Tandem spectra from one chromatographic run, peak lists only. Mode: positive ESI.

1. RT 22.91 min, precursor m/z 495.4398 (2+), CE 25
tall (above 30% of base peak): m/z 495.441,439.203,336.801
medium (10-30%): m/z 436.892,383.141,318.791,109.101,95.086
short (below 10%): m/z 395.853,377.842,337.810,319.799,183.174,123.117,90.977,85.102,83.086,81.070

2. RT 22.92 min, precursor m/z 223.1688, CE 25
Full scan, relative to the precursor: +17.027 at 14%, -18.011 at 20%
tall (above 30% of base peak): m/z 223.168
medium (10-30%): m/z 205.159,200.972,187.148,163.148,159.969,158.972,147.117,135.080,131.085,121.101,121.065,107.086,97.065,95.086,90.977,85.065,81.070

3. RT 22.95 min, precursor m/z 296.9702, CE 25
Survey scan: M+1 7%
tall (above 30% of base peak): m/z 279.231,250.938,232.928
medium (10-30%): m/z 255.944,214.917
short (below 10%): m/z 274.974,273.954,261.221,256.263,251.237,243.210,204.933,121.101,109.101,95.086,90.977,81.070,80.948

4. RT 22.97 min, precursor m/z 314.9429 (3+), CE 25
tall (above 30% of base peak): m/z 268.911,250.900
medium (10-30%): m/z 298.245,291.927,280.235,273.915,264.869,259.190,246.859,232.891,203.127,184.888
short (below 10%): m/z 286.922,224.922,185.117,164.920,90.977,80.948

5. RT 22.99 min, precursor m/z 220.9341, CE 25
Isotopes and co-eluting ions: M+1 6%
tall (above 30% of base peak): m/z 90.977

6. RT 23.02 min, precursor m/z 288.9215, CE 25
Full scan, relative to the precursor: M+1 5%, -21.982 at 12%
tall (above 30% of base peak): m/z 220.934,90.977

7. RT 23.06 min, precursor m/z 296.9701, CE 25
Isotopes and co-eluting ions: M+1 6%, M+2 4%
tall (above 30% of base peak): m/z 250.938,232.928
medium (10-30%): m/z 279.231,255.944,214.917
short (below 10%): m/z 292.984,274.974,273.954,261.221,256.263,243.211,204.933,109.101,95.086,90.977,81.070,80.948

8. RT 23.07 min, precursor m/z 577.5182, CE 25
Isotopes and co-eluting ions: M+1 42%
tall (above 30% of base peak): m/z 577.515
medium (10-30%): m/z 109.101,97.101,95.086,83.086,81.070
short (below 10%): m/z 265.252,239.237,239.094,214.792,149.133,137.132,135.116,123.116,121.101,111.116,90.977,85.102

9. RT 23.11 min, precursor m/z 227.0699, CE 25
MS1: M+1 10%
tall (above 30% of base peak): m/z 143.997,125.986,90.977,84.960
medium (10-30%): m/z 167.013,163.027,158.964,102.970
short (below 10%): m/z 191.106,189.111,186.043,162.007,145.017,125.096,120.981

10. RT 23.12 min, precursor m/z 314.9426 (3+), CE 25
tall (above 30% of base peak): m/z 268.911,250.901,203.128
medium (10-30%): m/z 298.245,291.927,280.235,273.916,264.869,259.190,246.860,232.890,184.889
short (below 10%): m/z 286.922,224.921,185.117,164.921,139.112,90.977

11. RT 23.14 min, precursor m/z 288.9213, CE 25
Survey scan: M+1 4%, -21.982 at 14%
tall (above 30% of base peak): m/z 220.934,90.977

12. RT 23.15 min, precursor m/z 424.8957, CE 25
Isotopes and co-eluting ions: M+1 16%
tall (above 30% of base peak): m/z 288.921,220.934,90.977
medium (10-30%): m/z 374.860,356.847
short (below 10%): m/z 328.859,226.892,102.128,96.922,95.086

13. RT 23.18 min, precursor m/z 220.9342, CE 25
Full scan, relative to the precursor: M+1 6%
tall (above 30% of base peak): m/z 90.977

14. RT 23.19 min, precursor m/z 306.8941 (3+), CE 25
tall (above 30% of base peak): m/z 90.977
medium (10-30%): m/z 238.907
short (below 10%): m/z 289.180,260.887,216.900,158.964

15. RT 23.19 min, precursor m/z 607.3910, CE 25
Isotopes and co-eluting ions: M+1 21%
tall (above 30% of base peak): m/z 551.326,495.265,439.203
short (below 10%): m/z 607.387,383.141,288.922,90.977

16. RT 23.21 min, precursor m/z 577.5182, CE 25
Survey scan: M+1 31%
tall (above 30% of base peak): m/z 577.515
medium (10-30%): m/z 109.102,95.086,83.086,81.070
short (below 10%): m/z 481.835,355.073,301.853,265.252,247.242,239.235,239.094,135.116,123.117,121.101,97.101,90.977,85.101

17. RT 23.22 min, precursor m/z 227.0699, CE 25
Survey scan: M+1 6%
tall (above 30% of base peak): m/z 143.997,125.986,90.977,84.960
medium (10-30%): m/z 167.013,163.027,158.964,102.970
short (below 10%): m/z 191.106,186.043,162.007,145.017,125.096,120.981

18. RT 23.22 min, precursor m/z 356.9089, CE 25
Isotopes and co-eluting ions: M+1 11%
tall (above 30% of base peak): m/z 288.921,220.934,90.977
short (below 10%): m/z 328.863,158.963

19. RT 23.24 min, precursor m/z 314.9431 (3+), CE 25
tall (above 30% of base peak): m/z 268.911,250.900,203.127
medium (10-30%): m/z 298.245,291.927,280.235,273.916,264.869,259.190,246.858,232.890,184.888
short (below 10%): m/z 310.957,286.922,224.920,185.117,90.977,80.948

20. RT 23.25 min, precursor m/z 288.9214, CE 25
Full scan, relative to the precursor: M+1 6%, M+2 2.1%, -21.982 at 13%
tall (above 30% of base peak): m/z 220.934,90.977

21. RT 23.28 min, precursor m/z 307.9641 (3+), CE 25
tall (above 30% of base peak): m/z 284.937,266.929,244.903,243.921,226.893,220.906,202.895,90.977
medium (10-30%): m/z 290.215,290.180,285.009,273.130,267.920,261.932,240.903,238.916,225.910,193.579

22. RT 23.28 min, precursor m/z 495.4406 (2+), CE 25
tall (above 30% of base peak): m/z 495.440,439.203
medium (10-30%): m/z 383.139,336.803,318.794,183.174,95.086,90.977
short (below 10%): m/z 436.892,395.853,327.078,282.904,123.117,109.101,97.101,85.101,83.086,81.070

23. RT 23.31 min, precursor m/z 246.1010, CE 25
tall (above 30% of base peak): m/z 187.096,169.086,164.923,163.028,143.996,84.960
medium (10-30%): m/z 240.910,229.144,216.164,186.044,178.903,151.075,146.912,145.018,125.987,102.971,90.977
short (below 10%): m/z 141.091

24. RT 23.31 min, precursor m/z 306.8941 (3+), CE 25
tall (above 30% of base peak): m/z 90.977
medium (10-30%): m/z 238.907
short (below 10%): m/z 289.179,260.886,216.899,158.963

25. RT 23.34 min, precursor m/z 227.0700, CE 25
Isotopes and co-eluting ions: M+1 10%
tall (above 30% of base peak): m/z 143.997,90.977,84.960
medium (10-30%): m/z 167.012,163.027,158.964,125.986
short (below 10%): m/z 191.106,186.043,162.007,125.096,102.970

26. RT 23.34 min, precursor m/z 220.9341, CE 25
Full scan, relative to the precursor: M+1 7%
tall (above 30% of base peak): m/z 90.977

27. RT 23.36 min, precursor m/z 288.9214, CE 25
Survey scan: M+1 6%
tall (above 30% of base peak): m/z 220.934,90.977

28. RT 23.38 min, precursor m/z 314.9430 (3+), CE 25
tall (above 30% of base peak): m/z 268.911,250.900,203.127
medium (10-30%): m/z 298.245,291.926,280.235,273.917,264.870,259.191,246.859,232.890,224.920,184.889
short (below 10%): m/z 310.959,286.921,185.117,164.920,90.977

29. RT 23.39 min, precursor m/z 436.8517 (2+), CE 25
tall (above 30% of base peak): m/z 288.922,220.934,90.977
short (below 10%): m/z 268.959,109.101,91.340,82.945

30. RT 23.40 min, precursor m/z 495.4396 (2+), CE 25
tall (above 30% of base peak): m/z 495.441,439.203
medium (10-30%): m/z 383.140,336.801,318.793,183.174,109.101,95.086
short (below 10%): m/z 436.893,395.852,327.078,239.237,123.117,97.102,90.977,85.101,83.086,81.070

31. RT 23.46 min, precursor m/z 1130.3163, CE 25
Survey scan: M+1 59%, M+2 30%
tall (above 30% of base peak): m/z 429.088,359.028,356.070,355.070,299.062,239.095,225.043,221.084,167.056,90.977
medium (10-30%): m/z 431.088,430.091,361.023,357.067,285.009,226.951,158.963,91.058

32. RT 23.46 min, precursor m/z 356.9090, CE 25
tall (above 30% of base peak): m/z 288.921,220.934,90.977
short (below 10%): m/z 328.863

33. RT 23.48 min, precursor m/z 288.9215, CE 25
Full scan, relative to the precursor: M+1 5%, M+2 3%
tall (above 30% of base peak): m/z 220.934,90.977

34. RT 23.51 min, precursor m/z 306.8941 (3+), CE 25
tall (above 30% of base peak): m/z 90.977
medium (10-30%): m/z 238.907
short (below 10%): m/z 289.179,260.886,216.899,158.964

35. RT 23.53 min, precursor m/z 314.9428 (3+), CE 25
tall (above 30% of base peak): m/z 268.911,250.901,203.127
medium (10-30%): m/z 298.246,291.926,280.236,273.915,264.870,259.190,246.859,232.891,184.888
short (below 10%): m/z 286.921,246.946,224.921,206.910,139.111,90.977

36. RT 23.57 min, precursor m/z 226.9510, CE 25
tall (above 30% of base peak): m/z 143.997,125.986,90.977,84.960
medium (10-30%): m/z 163.028,158.964
short (below 10%): m/z 191.107,186.043,167.013,162.007,125.096,102.970

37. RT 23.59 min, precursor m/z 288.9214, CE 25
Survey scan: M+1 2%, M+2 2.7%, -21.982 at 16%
tall (above 30% of base peak): m/z 220.934,90.977

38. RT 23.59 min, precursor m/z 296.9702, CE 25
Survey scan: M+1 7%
tall (above 30% of base peak): m/z 279.231,250.938,232.928
medium (10-30%): m/z 256.263,255.943,214.917
short (below 10%): m/z 274.975,273.953,261.220,251.237,243.212,204.933,169.158,121.101,109.101,95.086,90.977,80.948

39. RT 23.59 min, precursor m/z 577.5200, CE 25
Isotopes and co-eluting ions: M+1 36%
tall (above 30% of base peak): m/z 577.515
medium (10-30%): m/z 109.101,95.086,83.086,81.070
short (below 10%): m/z 299.058,265.252,239.236,239.094,149.131,135.116,125.133,123.116,121.101,111.117,97.101,90.977,85.101

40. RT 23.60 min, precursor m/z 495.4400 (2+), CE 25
tall (above 30% of base peak): m/z 495.440,439.204
medium (10-30%): m/z 436.890,383.142,336.803,318.792,183.174,109.101,95.086,90.977
short (below 10%): m/z 395.855,359.816,319.800,239.236,97.101,85.101,83.086,81.070

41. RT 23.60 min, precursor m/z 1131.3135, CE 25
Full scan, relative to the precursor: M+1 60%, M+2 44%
tall (above 30% of base peak): m/z 578.741,553.723,431.089,361.026,360.028,359.029,356.072,355.068,299.062,240.096,239.095,216.154,167.055,90.977
medium (10-30%): m/z 353.806

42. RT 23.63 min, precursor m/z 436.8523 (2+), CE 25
tall (above 30% of base peak): m/z 288.921,220.934,90.977

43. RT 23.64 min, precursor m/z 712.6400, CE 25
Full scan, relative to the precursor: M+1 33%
tall (above 30% of base peak): m/z 495.440,467.406,439.377
medium (10-30%): m/z 676.789,523.473,496.735,413.349,411.343,274.909,230.193,173.861,90.977,86.115,80.948

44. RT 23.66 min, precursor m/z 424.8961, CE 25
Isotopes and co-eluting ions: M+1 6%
tall (above 30% of base peak): m/z 288.921,220.934,90.977
short (below 10%): m/z 374.860,356.849,328.862,214.842

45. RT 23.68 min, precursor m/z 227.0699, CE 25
tall (above 30% of base peak): m/z 143.997,90.977,84.960
medium (10-30%): m/z 163.027,158.964,125.986
short (below 10%): m/z 191.106,189.112,186.043,167.012,162.007,125.096,102.970

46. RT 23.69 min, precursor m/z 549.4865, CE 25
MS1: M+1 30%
tall (above 30% of base peak): m/z 549.482
medium (10-30%): m/z 531.527,211.206,121.101,109.101,97.101,95.086,90.977,83.086,81.070
short (below 10%): m/z 532.334,407.795,282.904,211.125,123.117,89.060,85.102

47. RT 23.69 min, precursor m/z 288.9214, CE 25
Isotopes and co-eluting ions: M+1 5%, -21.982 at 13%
tall (above 30% of base peak): m/z 220.934,90.977

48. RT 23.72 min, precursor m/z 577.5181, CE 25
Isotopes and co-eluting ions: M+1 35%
tall (above 30% of base peak): m/z 577.516
medium (10-30%): m/z 109.101,97.102,95.086,83.086,81.070
short (below 10%): m/z 355.073,265.251,239.237,239.096,149.132,137.132,135.116,123.117,121.101,107.085,90.977,85.101

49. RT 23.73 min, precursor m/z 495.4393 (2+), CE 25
tall (above 30% of base peak): m/z 495.440,439.202
medium (10-30%): m/z 383.140,336.801,318.794,183.174,109.101,95.086
short (below 10%): m/z 436.890,395.852,350.891,282.905,239.236,211.205,90.977,85.101,83.086,81.070

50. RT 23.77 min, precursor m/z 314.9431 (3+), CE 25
tall (above 30% of base peak): m/z 268.911,250.900,203.128
medium (10-30%): m/z 298.245,291.927,280.235,273.918,264.869,259.190,246.858,232.890,184.889
short (below 10%): m/z 292.947,286.922,224.922,185.117,139.112,90.977

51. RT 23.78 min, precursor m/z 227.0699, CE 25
tall (above 30% of base peak): m/z 143.997,90.977,84.960
medium (10-30%): m/z 167.012,163.027,158.964,125.986,102.971
short (below 10%): m/z 186.043,162.007

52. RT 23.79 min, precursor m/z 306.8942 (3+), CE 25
tall (above 30% of base peak): m/z 90.977
medium (10-30%): m/z 238.907
short (below 10%): m/z 289.178,260.883,216.898,158.964,88.112

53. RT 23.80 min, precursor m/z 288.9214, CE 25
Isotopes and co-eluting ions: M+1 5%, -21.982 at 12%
tall (above 30% of base peak): m/z 220.934,90.977

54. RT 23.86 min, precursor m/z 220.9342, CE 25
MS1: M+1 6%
tall (above 30% of base peak): m/z 90.977

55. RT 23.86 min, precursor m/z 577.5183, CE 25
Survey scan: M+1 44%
tall (above 30% of base peak): m/z 577.514
medium (10-30%): m/z 265.252,109.101,97.102,95.086,83.086,81.070
short (below 10%): m/z 441.816,288.919,239.235,215.210,137.132,135.116,123.116,121.101,111.117,90.977,85.101

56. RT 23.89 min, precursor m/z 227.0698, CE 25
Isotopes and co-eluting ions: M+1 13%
tall (above 30% of base peak): m/z 143.997,90.977,84.960
medium (10-30%): m/z 163.028,158.964,125.986
short (below 10%): m/z 186.043,167.012,162.008,145.017,125.096,102.971

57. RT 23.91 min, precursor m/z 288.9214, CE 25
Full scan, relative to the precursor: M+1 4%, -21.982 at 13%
tall (above 30% of base peak): m/z 220.934,90.977

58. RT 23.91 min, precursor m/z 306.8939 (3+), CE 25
tall (above 30% of base peak): m/z 90.977
medium (10-30%): m/z 238.907
short (below 10%): m/z 289.179,260.884,216.900,158.964

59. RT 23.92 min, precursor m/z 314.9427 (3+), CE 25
tall (above 30% of base peak): m/z 268.911,250.901,203.127
medium (10-30%): m/z 298.245,291.928,280.234,273.918,264.869,259.190,246.859,232.890,224.921,184.889,90.977
short (below 10%): m/z 310.959,286.922,164.920,139.111

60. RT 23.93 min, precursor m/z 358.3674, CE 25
tall (above 30% of base peak): m/z 358.367
short (below 10%): m/z 340.355,339.901,298.877,289.924,222.941,221.937,220.934,199.191,168.964,161.018,90.977,82.945,80.948

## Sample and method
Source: Homo sapiens
Instrument: ABI Sciex 6600 TripleTOF
Material: Cultured cells
Genotype: wild type
Strain: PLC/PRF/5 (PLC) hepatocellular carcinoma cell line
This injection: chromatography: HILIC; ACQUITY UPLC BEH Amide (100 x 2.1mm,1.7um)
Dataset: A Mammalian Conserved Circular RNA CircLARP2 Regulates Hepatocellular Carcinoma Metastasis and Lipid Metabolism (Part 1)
